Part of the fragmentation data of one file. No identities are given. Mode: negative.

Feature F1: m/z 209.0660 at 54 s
57.0332 31
58.0045 2
59.0124 32
71.0125 15
72.9915 2
73.0282 5
83.0124 12
84.0202 12
85.0281 100
86.0313 3
87.0074 34
89.0230 11
94.0286 10
99.0072 7
101.0231 6
109.0155 3
111.0072 10
124.0393 18
129.0181 44
141.0180 6
159.0289 9
209.0662 86

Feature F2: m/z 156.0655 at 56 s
114.0547 100
115.0581 3
156.0654 4

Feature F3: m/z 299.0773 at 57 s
93.0332 100
137.0233 99

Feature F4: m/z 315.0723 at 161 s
65.0382 8
109.0282 100
135.0076 5
153.0183 56
315.0719 15

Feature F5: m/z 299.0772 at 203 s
71.0123 2
93.0332 100
94.0366 2
137.0233 100
138.0263 3

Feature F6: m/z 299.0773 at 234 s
71.0126 2
93.0332 96
137.0233 100

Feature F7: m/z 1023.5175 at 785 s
71.0125 15
72.0368 3
75.0074 4
85.0281 30
99.0077 5
113.0232 17
125.0225 4
129.8631 4
131.0338 9
140.8823 4
219.9473 4
246.9425 4
306.1563 4
309.9511 4
337.3855 4
473.4933 4
1023.5190 100

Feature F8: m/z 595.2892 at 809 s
78.9576 100
96.9681 19
117.9930 4
139.8650 3
152.9949 77
171.0055 6
190.8651 4
223.0012 16
230.8215 4
236.9031 4
241.0123 15
255.8375 4
279.2332 5
307.1494 4
333.0612 8
595.2898 49

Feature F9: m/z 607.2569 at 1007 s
260.8141 12
265.0944 17
296.7649 13
463.2460 14
472.2206 15
474.2075 17
531.2402 96
575.2238 100
578.4086 20
607.2561 98

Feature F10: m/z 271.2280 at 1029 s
61.8926 2
68.9535 2
85.0645 12
169.1595 11
173.1060 3
225.2223 27
271.2283 100

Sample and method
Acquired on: Q Exactive Orbitrap
